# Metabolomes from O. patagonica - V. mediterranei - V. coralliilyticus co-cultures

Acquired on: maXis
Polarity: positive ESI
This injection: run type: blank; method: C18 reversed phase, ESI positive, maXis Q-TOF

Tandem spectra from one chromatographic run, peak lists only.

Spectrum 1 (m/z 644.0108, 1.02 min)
m/e	Relative intensity
246.9180	148
247.9435	150
316.9913	133
370.2029	169
386.8347	106
389.9669	175
438.2150	205
486.7406	116
487.9045	146
518.0132	133
540.0170	137
548.7264	180
601.9264	114
602.0168	277
602.0497	277
609.7106	125
619.9911	239
644.0024	1000

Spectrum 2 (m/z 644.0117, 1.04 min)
m/e	Relative intensity
282.8927	51
294.8785	57
389.0988	108
393.9694	52
420.7862	50
517.1708	64
541.9820	61
562.0177	74
582.0024	66
602.0020	136
607.1208	74
644.0127	1000

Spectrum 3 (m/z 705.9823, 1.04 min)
m/e	Relative intensity
521.7697	128
540.0005	107
547.1332	111
549.9448	113
602.0292	284
602.9991	130
608.6293	113
614.7557	109
622.0550	136
638.9525	148
643.9982	1000
644.0599	113
644.9944	146
645.0349	144
648.0753	101
686.9902	132
689.9776	109
705.9841	493

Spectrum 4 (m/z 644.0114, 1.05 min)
m/e	Relative intensity
125.9917	209
352.1047	128
412.8046	130
490.7882	67
504.8882	76
526.0184	66
545.1324	49
583.0084	58
602.0232	274
619.9346	64
639.9766	97
644.0132	1000

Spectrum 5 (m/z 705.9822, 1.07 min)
m/e	Relative intensity
298.8154	135
347.1795	99
386.8165	108
454.8230	170
476.2009	123
519.9949	161
573.7205	123
600.9569	99
601.9794	169
602.0244	415
622.0196	195
622.2222	165
644.0058	653
645.0220	157
660.9703	167
678.0010	99
685.9790	235
705.9794	1000

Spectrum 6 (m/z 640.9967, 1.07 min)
m/e	Relative intensity
289.9713	181
394.9662	447
400.7667	310
409.7881	296
409.8993	115
412.9776	248
443.8171	234
540.0178	327
541.0096	288
575.9507	115
601.9734	301
602.0158	1000
602.8787	142
604.0365	221
635.5740	142
641.0009	336

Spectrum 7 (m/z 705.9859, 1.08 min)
m/e	Relative intensity
182.0209	168
415.9796	119
431.0079	107
471.9662	196
518.0024	142
522.0162	149
540.0143	121
552.8539	103
579.9644	154
582.0131	117
602.0203	627
606.7662	112
622.0476	279
644.0126	1000
645.0070	476
686.2131	110
690.0017	116
705.9874	743

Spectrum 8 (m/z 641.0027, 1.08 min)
m/e	Relative intensity
358.9016	112
387.1339	196
390.9086	135
421.8263	150
433.8275	115
468.8671	133
471.0015	164
532.7686	105
536.8317	100
539.9940	302
544.9179	124
562.0007	154
566.8221	124
581.1177	171
582.0147	145
602.0145	1000
602.0911	213
637.9852	84

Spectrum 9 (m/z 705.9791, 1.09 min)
m/e	Relative intensity
145.8918	78
271.0485	92
319.9763	72
436.1305	90
459.7605	123
471.9512	83
480.7389	78
482.9866	81
518.7404	83
528.8029	95
562.0168	111
582.0355	151
582.0772	130
602.0259	318
603.2113	121
622.0316	77
644.0269	1000
685.9682	146

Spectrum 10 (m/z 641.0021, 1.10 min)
m/e	Relative intensity
286.0067	347
342.2144	292
362.8465	246
459.7423	332
482.8683	271
518.0061	231
519.9931	347
533.9648	161
576.2030	221
602.0176	1000
603.0233	427
631.0098	467

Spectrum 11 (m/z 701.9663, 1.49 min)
m/e	Relative intensity
294.8933	112
437.9299	83
493.0502	52
546.0937	77
580.7380	69
584.7793	69
602.0331	144
602.0852	191
622.0188	112
624.0910	50
644.0109	1000
644.3591	46
645.0013	146
647.9809	97
685.0525	60

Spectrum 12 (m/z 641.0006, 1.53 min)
m/e	Relative intensity
318.9945	119
378.8324	100
397.8579	156
436.8958	80
450.9031	181
476.9727	112
484.8476	79
518.0070	209
519.0046	75
540.0018	259
553.9838	147
579.0076	124
582.9872	85
602.0178	1000
603.0170	114
603.0526	89
604.0260	79
641.0023	192

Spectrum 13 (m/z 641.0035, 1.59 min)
m/e	Relative intensity
193.7813	326
195.9105	174
196.1296	217
250.9876	375
253.8078	163
346.8697	342
378.9285	495
392.8004	288
461.8458	245
466.7325	348
480.7128	353
501.9714	299
521.9521	326
572.8145	288
582.0185	457
602.0305	1000
602.9751	370
632.4230	174

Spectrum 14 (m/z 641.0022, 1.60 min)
m/e	Relative intensity
235.0020	98
243.9389	78
324.8802	84
331.2281	126
340.8689	96
351.9704	102
378.9586	114
416.9649	74
432.8347	84
435.9901	86
453.8930	130
516.7708	113
539.9976	87
578.9742	72
579.9363	75
582.0128	142
602.0300	1000
602.9369	119

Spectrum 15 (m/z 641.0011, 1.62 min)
m/e	Relative intensity
290.9821	265
358.9081	115
393.9879	190
397.8206	148
402.8939	215
413.1550	176
415.9788	112
422.9164	117
518.0233	142
540.0212	109
558.0283	232
582.0250	140
602.0156	1000
602.9852	109
603.0536	547
606.4517	117
606.5287	89
637.9702	145

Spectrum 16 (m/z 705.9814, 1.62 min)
m/e	Relative intensity
398.8731	137
416.9020	108
602.0232	615
603.0095	93
606.3785	57
609.9144	129
622.0320	144
623.0309	55
637.9649	120
640.9852	72
644.0089	1000
645.0132	167
677.9476	89
680.0076	84
685.9760	283
686.9909	89
705.9800	692

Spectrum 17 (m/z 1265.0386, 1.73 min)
m/e	Relative intensity
361.7966	59
480.7393	67
521.9752	44
549.1024	124
568.7080	68
643.9323	147
644.0048	1000
645.0078	194
645.0386	135
646.0155	192
750.2044	130
962.7572	169
1050.5277	72

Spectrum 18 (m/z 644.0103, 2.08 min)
m/e	Relative intensity
187.9672	71
244.8937	69
307.9983	93
332.9172	68
436.0133	94
460.9517	76
482.0733	69
490.0332	67
518.0038	107
562.0069	72
601.8835	67
602.0272	250
603.0476	83
605.9441	73
619.9423	69
639.9775	87
640.1893	109
644.0067	1000

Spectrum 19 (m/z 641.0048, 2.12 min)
m/e	Relative intensity
120.9800	146
276.9625	134
289.9170	71
310.9901	130
388.9386	74
415.1188	89
439.9232	171
452.7447	102
478.8366	69
482.7986	69
501.7460	118
515.8980	119
540.0072	137
599.9556	80
602.0259	1000
603.0424	60

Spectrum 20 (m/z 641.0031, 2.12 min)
m/e	Relative intensity
299.9676	271
320.9788	109
341.3626	81
363.9636	122
430.8767	161
477.6595	122
498.8297	146
517.9967	161
540.0049	109
565.1483	130
575.1725	94
593.2849	161
595.9800	167
602.0167	1000
602.0873	107
603.0234	133
641.0042	305

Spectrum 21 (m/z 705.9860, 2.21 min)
m/e	Relative intensity
289.9845	129
296.9349	218
471.2044	129
500.7213	137
529.0788	147
537.9958	139
540.0259	115
572.7224	137
582.0154	341
583.9640	121
602.0212	448
612.2728	169
622.0351	105
639.9864	153
640.9465	147
643.9335	119
644.0042	1000
705.9953	323

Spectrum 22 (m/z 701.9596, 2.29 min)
m/e	Relative intensity
146.8900	52
317.1438	62
364.8896	126
485.6974	81
517.9787	72
560.7371	78
563.9417	65
565.8494	65
595.0437	65
597.0334	76
597.0953	99
602.0265	220
619.9522	115
622.0070	84
643.9336	69
644.0073	1000
644.0987	133
645.0000	137

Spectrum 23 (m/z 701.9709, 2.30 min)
m/e	Relative intensity
231.8095	78
288.9960	101
368.7906	68
397.2620	87
455.9910	79
513.0675	110
562.0118	86
562.7437	85
566.3790	108
599.9761	77
601.9998	247
622.0192	76
628.2122	72
644.0122	1000
644.9863	179
645.0463	78
659.9465	94
659.9891	81

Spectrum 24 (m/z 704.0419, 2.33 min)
m/e	Relative intensity
396.8865	83
442.1863	74
479.7319	69
491.9373	70
516.7561	63
532.7903	46
537.9804	73
562.0220	73
577.9788	70
582.0682	71
601.9430	45
602.0270	174
603.0243	61
622.0139	61
644.0195	1000
645.9752	48
685.9505	133
686.0009	55

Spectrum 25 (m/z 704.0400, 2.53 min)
m/e	Relative intensity
168.0328	122
306.0318	76
317.0005	165
334.8420	85
360.9716	114
363.9082	107
379.0971	120
481.7578	105
538.0189	88
548.3873	132
551.7793	107
560.7535	107
572.8289	80
581.9911	124
602.0197	220
602.0817	82
644.0090	1000
685.9578	151

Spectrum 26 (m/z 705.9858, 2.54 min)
m/e	Relative intensity
234.0363	84
326.8491	67
418.9915	93
448.7583	108
497.9742	137
565.7644	133
573.9446	165
582.0060	162
587.7314	83
590.3800	83
602.0249	350
639.9970	87
644.0179	1000
645.0197	95
659.9785	67
665.9398	112
703.9906	79
705.9766	341

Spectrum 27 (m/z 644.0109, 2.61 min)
m/e	Relative intensity
311.0100	83
316.9507	138
344.1496	120
465.0754	129
497.9757	152
502.0177	81
518.9836	110
521.9763	80
539.9969	147
542.0275	111
596.7935	71
597.9755	173
602.0251	1000
603.0001	235
604.0210	115
622.0047	148
640.9657	118
644.0114	657

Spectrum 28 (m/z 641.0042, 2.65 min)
m/e	Relative intensity
156.9915	240
208.8547	185
309.9775	255
352.0480	188
354.8938	246
417.7264	164
455.9889	201
474.7450	149
519.0246	195
536.7623	271
546.0714	222
566.3137	204
572.9108	134
580.8670	195
582.8069	219
602.0209	1000
603.0208	593
619.9606	295

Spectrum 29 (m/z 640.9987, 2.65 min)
m/e	Relative intensity
290.9835	119
310.9503	206
354.0164	84
414.9671	107
457.9735	122
491.8911	107
522.8211	87
538.0247	107
544.1914	133
559.0020	107
561.0055	157
589.0645	136
602.0281	1000
603.0225	162
622.0308	88
630.9849	130
638.0079	123
638.9695	85

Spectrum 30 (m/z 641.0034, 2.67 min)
m/e	Relative intensity
249.9138	58
288.9883	66
331.0025	106
450.9182	62
490.8607	61
517.9890	64
536.7922	58
539.9982	60
545.1500	51
560.2002	78
562.0059	57
572.1564	60
582.0352	51
601.8370	103
602.0206	1000
603.0256	94
621.5566	64
622.0461	76

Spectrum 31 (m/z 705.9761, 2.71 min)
m/e	Relative intensity
220.1034	112
310.8200	107
380.9013	114
397.7513	122
428.8040	107
459.7761	141
528.0604	103
597.9946	153
602.0287	434
603.0477	134
621.0416	180
622.0269	124
644.0242	1000
645.9878	141
658.0710	109
659.9678	163
685.9794	134
705.9753	545

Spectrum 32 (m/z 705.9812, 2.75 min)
m/e	Relative intensity
412.8251	192
454.7806	132
458.0467	146
459.1250	106
461.1326	194
475.1019	116
475.9138	102
573.9741	110
579.9595	134
582.0134	176
602.0251	769
621.9865	102
622.0194	104
644.0065	750
645.0158	268
658.2349	190
680.9747	118
705.9808	1000

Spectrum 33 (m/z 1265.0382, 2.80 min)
m/e	Relative intensity
554.6257	64
554.6673	105
595.4438	91
606.9213	88
642.8843	79
644.0191	1000
644.1454	82
644.9941	241
645.0286	191
854.7438	76
894.0824	70
910.4471	81
955.7517	82
958.7154	71
1060.8346	89
1083.7563	70
1085.7031	74
1119.9673	87

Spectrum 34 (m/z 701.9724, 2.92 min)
m/e	Relative intensity
341.1821	101
489.0034	123
524.7804	77
524.9839	71
529.9708	79
540.0051	65
558.0433	57
569.9219	112
582.7567	86
600.7637	99
602.0192	181
617.0474	77
637.1061	91
640.9875	95
644.0034	1000
644.8128	127
645.0079	111
694.9301	73

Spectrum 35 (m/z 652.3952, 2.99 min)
m/e	Relative intensity
135.0871	109
147.0722	220
149.0377	69
185.1662	303
188.9154	107
197.1293	124
213.1623	127
244.1307	1000
245.1327	215
246.9078	93
343.1864	187
367.1235	80
440.2447	199
480.8802	99
534.0169	83
542.6814	71
562.0110	85
622.0455	91

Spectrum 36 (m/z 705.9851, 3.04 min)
m/e	Relative intensity
242.9365	99
254.9989	56
271.1514	113
325.9974	89
391.9684	81
493.1236	87
510.8302	87
550.8743	67
602.0253	253
622.0326	176
639.9558	85
643.9942	1000
645.0110	224
646.0029	69
666.9501	106
679.0123	66
685.9960	66
687.9628	65

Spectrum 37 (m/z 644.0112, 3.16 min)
m/e	Relative intensity
226.9153	105
263.9263	98
269.9417	100
310.1004	142
316.9430	102
324.2169	164
343.2054	119
391.9193	110
393.8957	129
442.9845	113
443.0584	100
517.9995	295
562.0220	113
600.9172	111
601.9493	142
602.0272	516
603.0878	105
644.0130	1000

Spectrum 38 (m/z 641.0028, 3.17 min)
m/e	Relative intensity
229.1584	78
250.0027	100
319.8298	48
362.9444	71
414.2499	44
433.1138	48
451.2451	45
453.9860	72
457.9995	104
479.9514	49
518.0096	67
519.0121	74
581.1495	54
582.0099	142
602.0260	1000
603.0335	204
637.9752	48
640.9939	181

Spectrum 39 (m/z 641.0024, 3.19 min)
m/e	Relative intensity
273.1044	189
324.9163	146
359.9994	303
458.8067	151
478.8358	245
505.0532	139
518.0322	139
520.9951	192
553.1078	225
576.3429	149
582.0020	275
602.0280	1000
602.7766	167
603.0206	255
603.0603	215
604.0216	182
638.0007	146
641.0049	301

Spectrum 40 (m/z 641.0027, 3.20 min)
m/e	Relative intensity
191.9708	119
247.9237	99
291.9615	158
309.9568	85
332.9839	86
346.8278	132
368.9589	89
477.0005	99
498.0045	104
500.6652	153
581.9973	135
597.1174	145
600.5043	119
602.0299	1000
603.0333	203
604.0634	237
618.9709	96
622.0229	107

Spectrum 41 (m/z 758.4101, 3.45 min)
m/e	Relative intensity
140.0681	133
223.0661	111
227.1091	269
229.1178	167
245.1262	216
246.1328	122
247.1366	174
268.1640	228
344.1864	1000
345.1878	177
512.2829	110
517.9517	145
588.3159	153
602.0208	161
622.0346	210
623.0401	210
653.9589	125
727.7785	148

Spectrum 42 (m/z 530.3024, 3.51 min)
m/e	Relative intensity
120.0795	323
127.0884	755
128.0879	121
137.0730	107
155.0835	341
192.9160	94
201.1349	102
211.1412	87
229.1580	1000
273.1379	164
284.1249	134
286.0214	80
302.1622	206
302.9303	91
367.9936	114
376.2111	129
389.8368	118
391.7668	91

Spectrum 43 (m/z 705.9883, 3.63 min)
m/e	Relative intensity
142.9362	140
272.0881	99
301.7649	92
348.1455	106
354.9704	94
362.9489	85
377.0057	97
420.8384	89
426.8986	125
540.0067	111
555.9473	102
583.0471	106
622.0188	87
622.0563	169
638.8849	109
644.0151	1000
678.0065	114
685.9843	123

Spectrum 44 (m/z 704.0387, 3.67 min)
m/e	Relative intensity
127.0223	98
167.0325	187
201.9351	137
291.0317	130
358.9852	95
408.8057	111
438.9515	174
440.8077	119
454.7807	139
468.9669	121
490.0221	156
498.6743	115
522.8043	93
524.7889	150
602.0182	152
644.0135	1000
645.0480	98
646.7849	208

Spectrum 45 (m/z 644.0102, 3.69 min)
m/e	Relative intensity
274.0201	213
279.1098	114
354.9010	159
372.9740	182
406.8708	126
431.1800	145
452.0663	124
477.9907	141
533.9542	135
582.0203	458
583.0290	122
602.0308	818
602.1014	193
603.0367	315
604.0176	219
622.0171	151
622.0599	174
644.0125	1000

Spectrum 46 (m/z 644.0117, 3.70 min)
m/e	Relative intensity
194.9366	85
358.9469	116
394.7243	57
404.9626	69
407.9705	77
428.8071	130
432.0474	74
453.9846	76
455.3823	98
488.2787	56
492.8051	62
501.9822	96
543.0098	95
582.0217	150
601.1323	94
602.0262	671
602.0829	71
644.0040	1000

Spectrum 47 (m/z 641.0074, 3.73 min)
m/e	Relative intensity
170.0763	191
184.9061	139
230.9756	197
324.8101	178
330.9774	215
332.9230	146
344.8735	113
365.1356	129
399.0280	150
477.9885	121
488.8708	107
539.9955	137
543.0892	133
562.0291	107
602.0223	1000
602.0961	111
622.0450	135
637.9793	123

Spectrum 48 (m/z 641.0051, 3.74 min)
m/e	Relative intensity
223.0370	60
252.9278	78
370.9703	53
392.4596	72
428.9505	65
466.9412	68
476.7642	90
508.9189	77
527.7325	62
530.5487	54
540.0088	72
570.8901	69
573.3099	61
584.0281	96
602.0286	1000
603.0403	58
624.1325	69
641.0003	151

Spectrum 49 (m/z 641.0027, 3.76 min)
m/e	Relative intensity
199.0697	145
220.9364	162
250.9752	139
334.1654	109
354.9354	114
373.9626	114
455.9887	139
477.9288	127
482.8950	115
550.8256	134
559.0232	187
559.1981	104
562.3810	104
585.3013	109
602.0218	1000
603.0121	325
604.0120	124
637.9878	104

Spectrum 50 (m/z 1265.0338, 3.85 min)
m/e	Relative intensity
170.0634	97
265.1071	137
290.1612	115
347.1653	89
394.8211	60
512.8968	89
574.6973	66
583.8660	64
628.7517	93
643.8778	62
644.0109	1000
645.0184	198
664.6656	79
780.0354	73
922.7051	94
1116.3015	80
1119.0530	86
1145.7113	62

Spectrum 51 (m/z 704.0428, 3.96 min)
m/e	Relative intensity
206.9337	50
324.9524	80
358.8228	60
376.8029	50
388.9196	49
405.8684	50
446.1727	108
456.0016	82
458.0063	71
474.8893	75
511.9816	63
531.0917	76
556.7247	48
602.0182	152
608.8801	54
644.0145	1000
644.0837	66
645.0121	92

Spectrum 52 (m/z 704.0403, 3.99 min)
m/e	Relative intensity
145.0615	139
162.9995	90
295.2097	103
301.8636	97
359.0927	115
385.0085	119
386.8341	118
394.9607	114
414.8507	105
463.1909	125
581.9927	135
602.0397	288
608.8985	100
609.0416	112
622.0281	94
644.0199	1000
645.0091	171
681.9276	111

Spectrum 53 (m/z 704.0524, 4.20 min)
m/e	Relative intensity
143.0574	195
245.0504	105
268.9466	97
282.0547	148
304.0069	120
326.3490	95
335.0823	89
377.1049	105
390.7771	199
406.9995	128
424.0780	97
441.9109	146
474.0584	97
548.7327	134
633.3413	249
644.0167	1000
645.0181	148
660.9583	162

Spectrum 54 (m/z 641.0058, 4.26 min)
m/e	Relative intensity
352.0326	218
378.8502	154
405.8257	129
454.8786	165
461.9718	141
478.9836	133
518.9677	139
519.9962	116
533.0186	133
540.0139	118
570.8987	221
582.0297	120
583.0417	139
602.0209	1000
605.2639	122
607.3928	113
621.3163	165
638.3596	107

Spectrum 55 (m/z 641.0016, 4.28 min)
m/e	Relative intensity
234.8251	107
290.8967	100
298.0523	131
337.1123	81
456.7502	97
456.8647	136
507.0249	81
519.7734	105
522.8381	160
532.7302	173
551.1405	122
562.0046	109
575.9436	107
580.9323	133
582.0248	113
602.0279	1000
622.0383	115
641.0076	154

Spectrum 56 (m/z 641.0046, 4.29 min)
m/e	Relative intensity
115.0718	651
209.0189	450
300.9273	542
332.8302	419
355.2087	496
378.2445	597
382.9738	426
433.5214	612
478.8742	542
486.7497	388
505.1730	574
540.0178	853
554.9283	411
563.9851	465
582.0131	566
602.0196	589
602.0421	814
603.0457	1000

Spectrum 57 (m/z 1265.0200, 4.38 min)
m/e	Relative intensity
107.9761	198
156.9887	151
570.0923	84
576.9709	97
618.1519	114
644.0118	1000
644.7786	141
645.0176	295
716.5206	114
880.5386	121
887.7143	104
896.5339	89
912.5771	84
925.2977	104
1046.0320	86
1096.0824	117
1120.5613	87
1158.9482	92

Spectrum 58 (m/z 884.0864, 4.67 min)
m/e	Relative intensity
140.0697	79
230.0076	72
263.0575	1000
264.0546	294
265.0041	110
265.0520	175
265.1009	88
351.7126	71
425.7146	85
453.9286	129
485.3763	109
598.9045	104
644.0161	198
678.9076	95
714.9970	71
755.7566	82
795.4843	96
821.9590	72

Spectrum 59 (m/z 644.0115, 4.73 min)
m/e	Relative intensity
129.1052	358
209.1160	274
310.9852	530
346.0333	237
414.7710	307
447.9401	311
475.8414	274
501.4903	395
512.2582	228
544.8981	256
544.9609	228
547.0820	233
585.1028	386
597.2189	358
601.9516	363
602.0174	1000
603.0356	479
619.9509	321

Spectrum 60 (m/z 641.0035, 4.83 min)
m/e	Relative intensity
277.0047	237
390.9149	237
455.9637	272
483.0750	258
496.0036	247
496.8130	213
500.8149	258
504.7981	219
506.8033	247
518.0946	279
524.0615	268
542.0162	307
555.9673	223
582.0279	223
602.0383	1000
602.1708	261
605.0409	226
640.9944	415

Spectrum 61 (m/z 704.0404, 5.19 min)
m/e	Relative intensity
231.0205	119
253.0501	114
310.0545	122
317.1016	107
421.0034	108
490.0953	123
510.9894	86
517.0693	97
555.9443	91
599.9514	104
611.8031	120
619.0109	94
620.9725	91
636.8812	143
644.0099	1000
645.0147	160
645.9991	100
675.9023	105

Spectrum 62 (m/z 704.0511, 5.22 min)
m/e	Relative intensity
162.9294	165
275.0624	187
402.9817	103
430.7471	121
457.9715	127
465.0157	121
485.7845	135
514.0018	91
531.7410	129
545.1934	143
550.9644	115
557.0306	99
590.9933	135
602.0249	101
603.0185	117
618.9280	133
644.0168	1000
646.0194	107

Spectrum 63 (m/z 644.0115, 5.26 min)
m/e	Relative intensity
245.9320	119
262.2594	146
280.2595	92
313.2297	170
320.8914	97
336.8358	99
365.0430	127
457.9506	108
487.9128	164
491.8678	111
500.4919	126
518.4999	129
540.9720	126
542.0147	102
556.9568	146
602.0236	167
617.9836	104
644.0211	1000

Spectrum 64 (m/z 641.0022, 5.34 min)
m/e	Relative intensity
255.0172	333
371.2679	441
381.0770	463
397.0801	565
455.9857	384
480.8049	362
486.7846	299
513.9726	373
538.9991	401
564.7092	356
580.3433	390
583.9271	396
602.0306	1000
602.1165	311
603.0204	548
607.4191	333
611.5065	424
640.9948	475

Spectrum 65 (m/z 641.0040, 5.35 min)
m/e	Relative intensity
99.9863	232
178.9596	237
228.0581	211
258.0225	163
262.2724	206
313.2017	193
445.1808	153
484.0412	193
502.7601	173
518.4870	221
528.1521	181
549.0409	206
569.9557	237
602.0222	1000
603.0197	239
603.0909	178
619.9662	214
641.0070	198

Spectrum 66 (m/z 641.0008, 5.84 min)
m/e	Relative intensity
162.9164	938
189.8947	852
219.1160	864
263.2565	914
309.2537	914
323.1672	864
351.9760	741
413.1015	938
458.7172	741
470.7870	729
498.4529	741
505.4106	951
517.1021	790
557.0928	766
562.0248	1000
595.0511	802
602.0228	852
622.0798	815

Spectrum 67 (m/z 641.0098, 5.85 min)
m/e	Relative intensity
100.9869	635
261.0808	826
293.1539	513
335.9519	635
433.6645	574
435.9796	461
460.7169	513
479.0095	705
518.4906	609
527.1095	539
532.0931	478
562.9899	443
583.0450	426
601.9716	461
602.0337	756
603.0371	948
622.9392	1000
637.9589	400

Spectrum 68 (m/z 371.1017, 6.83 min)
m/e	Relative intensity
167.9449	105
173.8634	127
209.9564	81
250.9665	166
267.0037	956
267.1804	128
268.9803	381
269.9632	203
285.0152	1000
289.0025	95
290.9861	222
298.0061	114
299.0665	259
300.0641	109
303.0469	95
305.0252	100
311.9492	106
331.9686	105

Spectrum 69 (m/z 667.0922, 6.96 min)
m/e	Relative intensity
148.0185	62
225.9398	35
244.8719	50
246.8222	31
268.9851	31
333.9478	38
353.2606	35
395.9712	45
396.1631	48
477.9837	71
540.0046	101
558.0117	46
558.4731	34
621.6686	40
622.0267	1000
623.0381	182
624.0313	161
665.4442	86

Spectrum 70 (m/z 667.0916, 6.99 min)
m/e	Relative intensity
125.9915	46
148.0164	63
193.1257	57
209.0172	46
256.8658	47
264.8706	37
317.1151	36
373.9669	36
387.0616	41
470.9711	40
502.9616	38
540.0112	101
558.0215	63
612.4144	40
622.0297	1000
623.0455	104
623.9047	37
626.4090	36

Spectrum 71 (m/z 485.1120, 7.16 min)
m/e	Relative intensity
139.0054	32
179.1465	36
207.0317	72
209.0317	60
223.0518	36
225.0422	95
226.0385	38
227.0420	119
228.0170	36
273.9975	28
281.0504	51
299.0629	29
300.0579	30
301.0652	104
350.0287	27
357.0555	62
371.1581	31
485.1098	1000

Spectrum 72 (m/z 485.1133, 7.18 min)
m/e	Relative intensity
158.0874	365
189.8620	527
207.0354	629
225.0445	317
226.0446	1000
228.9984	425
284.0649	737
289.0407	431
301.0574	300
357.9958	407
359.0669	306
372.1706	419
391.1938	485
400.9918	569
423.2194	335
445.7934	287
466.9028	329
480.3076	371

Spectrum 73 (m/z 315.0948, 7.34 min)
m/e	Relative intensity
203.1455	163
209.0189	221
210.9850	215
225.0477	813
226.0378	157
227.0404	180
242.0423	153
248.9885	811
249.9893	187
265.0215	1000
266.0265	187
267.0001	363
269.0042	149
281.0546	890
283.0364	798
284.0353	151
299.0639	739
300.0685	195

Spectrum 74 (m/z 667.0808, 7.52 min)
m/e	Relative intensity
106.9699	49
148.0138	150
161.1279	66
199.9992	57
221.1423	50
227.9924	46
325.2381	58
365.1238	61
392.3293	49
415.9806	61
425.2659	65
451.2051	55
495.1896	55
524.4642	60
540.0152	47
622.0322	1000
623.0429	145
664.4587	90
